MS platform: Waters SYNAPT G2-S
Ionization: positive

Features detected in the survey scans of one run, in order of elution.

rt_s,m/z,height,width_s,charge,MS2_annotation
137,248.092,2.4e5,13,-,
137,136.076,1.9e5,13,-,
137,129.066,1.7e5,13,-,
137,247.108,1.4e5,13,-,
137,147.077,9.0e4,13,-,
137,219.113,4.3e4,22,-,
137,243.134,1.7e4,17,-,
137,330.191,1.1e4,17,-,
137,300.180,9.7e3,29,-,
137,340.175,9.0e3,17,-,
137,284.092,8.2e3,21,-,
137,342.191,8.2e3,24,-,
137,174.055,5.5e3,29,-,
137,214.087,4.3e3,21,-,
140,118.065,3.3e5,17,-,
140,105.034,9.9e4,26,-,
140,123.044,2.1e4,26,-,
140,152.071,1.9e4,24,-,
140,164.071,1.9e4,21,-,
140,177.055,1.6e4,26,-,
140,397.109,1.1e4,17,-,
140,319.126,1.1e4,21,-,
140,145.029,8.5e3,17,-,
140,180.065,7.9e3,29,-,
140,309.083,6.7e3,12,-,
140,199.096,5.6e3,21,-,
145,130.066,7.7e4,16,1,
145,158.060,1.5e4,29,-,
145,229.105,1.2e4,12,-,
145,326.196,1.0e4,24,-,
145,423.162,1.0e4,16,-,
145,223.094,8.8e3,29,-,
145,431.221,5.8e3,16,-,
145,425.177,5.0e3,34,1,
145,371.131,4.1e3,42,-,
149,283.115,1.3e5,20,-,
149,302.196,9.6e4,17,1,
149,146.060,5.5e4,17,-,
149,521.183,2.8e4,16,-,
149,346.222,1.4e4,12,-,
149,316.212,1.4e4,17,-,
149,350.087,1.2e4,24,-,
149,403.156,9.9e3,20,-,
149,441.171,5.8e3,38,-,
149,309.131,5.3e3,20,-,
149,209.079,4.5e3,29,-,
149,285.130,4.1e3,24,-,
149,469.203,4.1e3,25,-,
152,411.162,6.2e4,29,-,
152,206.079,3.0e4,25,-,
152,367.136,1.8e4,16,-,
152,195.137,1.5e4,20,-,
152,239.089,1.4e4,16,1,
152,235.131,1.2e4,20,-,
152,269.136,7.2e3,20,-,
152,135.117,4.9e3,16,-,
152,249.111,3.2e3,42,-,
157,225.110,1.2e5,17,-,
157,369.152,7.5e4,17,-,
157,374.084,6.6e4,20,1,
157,328.212,2.7e4,17,1,
157,135.044,2.5e4,20,-,
157,289.112,6.7e3,25,-,
157,373.146,6.7e3,17,-,
157,149.096,5.6e3,37,-,
157,405.171,5.2e3,20,-,
157,195.064,5.1e3,12,-,
157,242.080,4.8e3,24,-,
157,193.122,3.7e3,20,-,
157,443.188,3.1e3,25,-,
157,167.107,3.0e3,46,-,
161,241.105,5.3e4,25,-,
161,387.126,1.7e4,17,-,
161,266.102,1.6e4,22,-,
161,319.126,1.3e4,37,-,
161,211.094,5.0e3,17,-,
161,119.086,3.5e3,66,-,
166,237.074,6.8e4,12,-,
166,235.170,5.9e4,17,1,
166,451.193,2.3e4,17,1,
166,177.128,1.8e4,17,-,
166,217.160,1.2e4,20,-,
166,344.206,1.2e4,34,1,
166,411.201,1.1e4,17,-,
166,429.211,1.1e4,17,1,
166,137.060,1.0e4,20,-,
166,191.106,6.3e3,29,-,
166,133.065,5.7e3,22,-,
166,105.070,4.8e3,17,-,
166,135.081,3.4e3,46,-,
166,347.158,3.3e3,22,-,
169,226.969,1.5e4,12,-,
169,151.076,3.1e3,25,-,
174,397.109,9.5e3,16,-,
174,166.086,5.9e3,20,-,
174,359.131,4.1e3,29,-,
178,279.131,1.2e5,12,-,
178,257.150,7.4e4,12,-,C12H21N2O4+
178,399.125,4.2e4,17,1,
178,223.094,1.6e4,20,-,
178,221.079,1.2e4,16,-,
178,316.211,1.2e4,20,-,
178,481.217,9.8e3,33,-,
178,208.095,9.0e3,25,-,
178,240.123,8.4e3,20,-,
178,471.218,5.9e3,17,-,
178,227.126,5.7e3,24,-,
178,120.081,5.1e3,20,-,
178,147.079,4.9e3,17,-,
178,251.126,4.4e3,20,-,
181,239.089,5.1e4,20,-,
181,433.235,2.0e4,29,-,
181,451.193,1.6e4,15,-,
181,483.146,1.2e4,20,-,
181,207.100,7.3e3,29,-,
181,469.167,6.1e3,20,-,
181,467.152,3.8e3,20,-,
186,383.130,1.1e4,45,1,
186,265.105,8.4e3,20,-,
186,211.131,6.4e3,13,-,
186,225.110,6.3e3,20,-,
186,230.079,6.0e3,15,-,
186,407.129,5.2e3,29,-,
186,399.164,5.2e3,17,-,
186,421.146,3.6e3,50,-,
189,304.212,2.1e5,20,-,
189,272.185,4.9e4,17,1,
189,330.227,1.2e4,24,1,
189,191.070,8.6e3,24,-,
189,213.112,5.2e3,36,-,
189,365.120,4.0e3,21,-,
189,347.224,3.1e3,32,-,
194,387.162,1.2e4,13,-,
194,369.152,1.0e4,24,-,
194,291.132,9.9e3,20,-,
194,463.156,8.8e3,17,-,
194,449.177,5.8e3,20,-,
194,311.146,4.8e3,29,-,
194,179.070,4.0e3,29,-,
194,269.149,3.4e3,29,-,
198,483.146,2.7e4,17,-,
198,267.121,1.7e4,24,-,
198,453.208,5.7e3,32,1,
198,391.137,4.2e3,20,-,
198,130.066,3.7e3,17,-,
198,206.081,3.2e3,24,-,
203,345.152,3.9e4,20,-,
203,305.186,2.8e4,15,1,
203,385.146,2.2e4,40,1,
203,346.222,1.7e4,12,-,
203,180.102,8.0e3,15,-,
203,287.147,5.4e3,20,-,
206,284.186,3.3e4,25,1,
206,332.243,2.4e4,17,-,
206,188.071,1.3e4,15,-,
206,455.225,7.5e3,17,-,
206,396.168,7.4e3,24,-,
206,235.169,6.1e3,17,-,
206,239.126,4.3e3,20,-,
206,371.166,3.7e3,20,-,
206,253.180,3.2e3,28,-,
210,411.199,1.5e4,12,-,
210,462.232,8.5e3,15,1,
210,164.071,7.6e3,20,-,
210,221.079,6.3e3,24,-,
210,305.136,4.5e3,32,-,
210,181.087,3.8e3,25,-,
214,170.060,6.0e4,13,-,
214,302.196,1.3e4,13,-,
214,344.243,1.1e4,17,-,
214,199.022,4.5e3,33,-,
214,321.180,3.4e3,17,-,
214,115.055,3.2e3,17,-,
218,267.121,1.2e4,12,-,
218,231.136,6.7e3,25,-,
218,469.199,5.3e3,25,1,
218,191.143,4.9e3,28,-,
218,133.101,4.6e3,17,-,
218,401.141,3.3e3,24,-,
223,483.146,4.4e4,20,1,
223,383.131,3.8e4,13,1,
223,207.101,9.5e3,17,-,
223,130.065,8.3e3,17,-,
223,497.126,6.9e3,21,1,
223,249.111,4.5e3,40,-,
223,168.102,3.2e3,17,-,
226,481.131,1.8e4,12,1,
226,233.117,7.6e3,24,-,
226,223.096,4.8e3,17,-,
231,425.143,7.2e3,15,1,
231,269.136,6.0e3,15,-,
231,263.089,4.0e3,15,-,
231,194.118,3.5e3,15,-,
231,306.189,3.4e3,33,-,
234,273.076,3.1e4,15,-,
234,326.195,5.4e3,12,-,
234,409.146,4.8e3,33,-,
234,407.132,3.7e3,17,-,
238,397.223,5.0e3,20,-,
238,459.223,3.6e3,25,-,
246,333.131,9.9e3,28,-,
246,265.105,5.4e3,37,-,
251,211.095,8.8e3,12,-,
251,227.059,8.7e3,24,-,
251,233.076,4.8e3,12,-,
251,328.211,4.4e3,25,-,
251,431.132,3.7e3,20,-,
251,294.170,3.7e3,32,-,
255,413.141,4.4e3,17,1,
259,369.152,1.1e6,12,1,
259,293.147,4.3e5,15,1,
259,271.165,1.4e5,12,-,
259,130.065,9.3e4,12,-,
259,311.149,6.8e4,15,1,
259,130.050,2.8e4,15,-,
259,385.121,2.1e4,12,-,
259,125.096,1.9e4,15,-,
259,135.117,1.9e4,15,1,
259,254.139,1.8e4,12,-,
259,265.143,1.7e4,25,-,
259,203.110,1.6e4,28,-,
259,129.066,1.6e4,20,-,
259,193.120,1.5e4,15,-,
259,147.077,1.4e4,15,-,
259,107.086,1.4e4,15,-,
259,391.133,1.3e4,32,1,
259,153.128,1.1e4,20,-,
259,400.080,1.0e4,24,-,
259,247.133,9.5e3,15,-,
259,184.057,9.0e3,17,-,
259,275.127,8.1e3,15,-,
259,283.154,8.1e3,20,-,
259,272.073,6.2e3,28,-,
259,409.183,5.1e3,15,-,
259,253.155,4.8e3,33,-,
259,329.159,4.7e3,17,-,
259,249.148,4.6e3,15,-,
259,231.137,4.1e3,28,-,
259,118.066,4.0e3,15,-,
259,281.078,3.4e3,32,-,
259,257.117,3.0e3,25,-,
259,172.976,3.0e3,28,-,
263,370.083,1.3e5,12,1,
263,429.172,1.0e5,17,1,C18H30NaO10+
263,286.201,3.5e4,12,1,
263,449.141,9.9e3,17,-,
263,469.203,7.7e3,20,-,
263,355.173,6.1e3,12,-,
263,223.073,6.0e3,25,-,
263,253.142,5.9e3,37,-,
263,149.133,5.2e3,17,-,
263,168.102,4.9e3,15,-,
263,195.138,4.8e3,17,-,
263,451.153,3.6e3,20,-,
266,387.162,5.3e3,20,1,
271,193.062,1.5e4,25,-,
271,293.137,1.1e4,17,1,
271,431.122,3.4e3,37,-,
279,330.227,8.7e4,13,-,
279,168.102,8.8e3,17,1,
279,108.081,8.3e3,35,-,
279,235.133,3.1e3,32,1,
283,412.189,1.7e4,15,-,
283,411.162,1.5e4,16,1,
283,327.168,4.4e3,32,-,
283,235.131,3.8e3,33,1,
288,473.238,1.8e4,12,1,
291,121.065,4.5e3,28,-,
291,165.090,3.6e3,32,-,
291,413.141,3.4e3,12,-,
295,303.086,5.7e4,12,1,
295,501.098,2.4e4,12,1,
295,333.130,4.9e3,23,-,
295,113.964,4.0e3,199,-,
295,203.106,3.3e3,12,-,
299,286.201,8.2e5,13,1,
299,449.177,5.7e4,13,-,
299,180.102,3.5e4,17,1,
299,227.128,2.7e4,13,-,
299,424.189,2.1e4,17,-,
299,249.110,5.2e3,17,-,
299,308.183,5.0e3,17,-,
299,247.133,4.5e3,17,-,
303,267.120,2.3e4,16,1,
303,473.238,1.3e4,16,-,
303,431.188,5.6e3,16,-,
308,330.227,5.0e4,25,-,
311,195.912,4.3e3,92,1,
311,190.933,3.9e3,97,-,
311,429.172,3.6e3,16,-,
319,328.211,1.4e4,12,1,
319,223.094,3.5e3,36,-,
323,463.156,3.3e5,12,1,C21H28NaO10+
323,151.076,7.2e4,12,-,
323,264.136,2.8e4,12,-,
323,247.133,2.7e4,12,-,
323,479.123,2.6e4,12,-,
323,240.065,2.0e4,12,-,
323,265.142,1.6e4,12,-,
323,374.253,1.3e4,32,-,
323,485.138,7.8e3,12,-,
323,229.122,7.1e3,12,-,
323,137.988,4.4e3,191,-,
323,203.107,3.7e3,20,-,
331,286.201,3.6e4,17,1,
331,322.176,1.1e4,17,-,
331,401.177,3.8e3,23,-,
331,168.102,3.6e3,28,-,
331,473.197,3.5e3,21,-,
339,371.167,1.7e4,21,-,
348,298.201,1.1e4,17,-,
348,369.151,9.6e3,17,-,
348,327.168,6.9e3,29,1,
348,307.163,6.4e3,37,-,
348,276.160,3.2e3,29,-,
351,330.227,1.2e5,12,-,
351,365.192,2.2e4,29,-,
351,267.121,6.8e3,20,-,
351,341.121,6.3e3,25,-,
351,372.237,5.5e3,16,-,
356,469.204,3.4e4,25,-,
356,431.181,2.1e4,22,-,
356,295.205,1.5e4,33,-,
356,450.175,8.1e3,29,1,
356,293.173,5.4e3,25,-,
356,311.146,4.7e3,25,-,
356,235.169,4.0e3,17,-,
356,225.109,3.4e3,20,-,
356,467.188,3.2e3,74,-,
360,180.102,1.4e5,17,1,C10H14NO2+
360,463.157,2.7e4,13,1,
360,435.162,1.2e4,17,-,
360,151.076,9.4e3,22,-,
360,201.128,8.4e3,17,-,
360,263.127,8.3e3,25,-,
360,247.133,8.0e3,17,-,
360,245.118,6.4e3,21,-,
360,229.123,5.1e3,12,-,
360,120.081,4.2e3,25,-,
360,138.091,3.5e3,25,-,
360,187.112,3.2e3,17,-,
360,233.117,3.0e3,25,-,
365,310.201,1.3e6,17,1,
365,251.128,3.5e4,17,1,
365,412.283,1.6e4,22,-,
365,430.294,1.3e4,25,-,
365,455.187,1.2e4,17,1,
365,501.229,1.1e4,24,-,
365,308.186,9.4e3,22,-,
365,273.110,8.3e3,55,-,
365,332.185,7.6e3,25,-,
365,453.208,7.0e3,58,1,
365,168.102,6.7e3,17,-,
365,385.147,6.3e3,17,-,
365,427.156,6.1e3,29,-,
365,401.178,5.9e3,17,-,
365,293.186,4.5e3,43,-,
365,131.086,4.3e3,63,-,
365,217.123,3.9e3,22,-,
368,300.217,2.2e6,17,1,
368,464.191,3.1e5,24,-,C23H30NO9+
368,565.260,9.3e4,17,1,C27H42NaO11+
368,313.219,8.0e4,17,1,
368,563.245,7.6e4,12,-,
368,331.227,6.0e4,17,1,C21H31O3+
368,145.065,4.5e4,41,-,
368,329.211,4.4e4,17,-,
368,271.206,1.8e4,21,-,
368,486.172,1.5e4,34,-,
368,507.258,1.4e4,21,1,
368,349.236,1.3e4,38,-,
368,413.177,1.2e4,55,-,
368,115.054,1.1e4,17,-,
368,365.232,1.0e4,17,-,
368,525.268,9.4e3,33,-,
368,247.094,8.8e3,21,-,
368,317.211,7.4e3,17,-,
368,163.076,6.3e3,43,-,
368,478.264,6.3e3,38,-,
368,291.119,6.2e3,21,-,
368,299.201,5.9e3,17,-,
368,471.220,5.0e3,41,-,
368,117.070,5.0e3,17,-,
368,322.199,4.1e3,29,-,
368,389.229,3.8e3,29,-,
368,119.086,3.7e3,67,-,
368,161.096,3.5e3,17,-,
373,457.204,1.6e5,12,1,
373,470.264,1.9e4,33,1,
373,223.170,1.4e4,12,-,
373,205.159,7.1e3,12,-,
373,527.279,6.9e3,17,-,
373,455.223,6.4e3,24,-,
373,237.110,5.6e3,24,-,
373,399.200,5.0e3,26,-,
373,381.189,4.6e3,16,-,
373,479.185,4.0e3,21,-,
373,187.148,3.9e3,62,-,
373,297.221,3.5e3,38,-,
377,411.162,5.1e4,17,1,
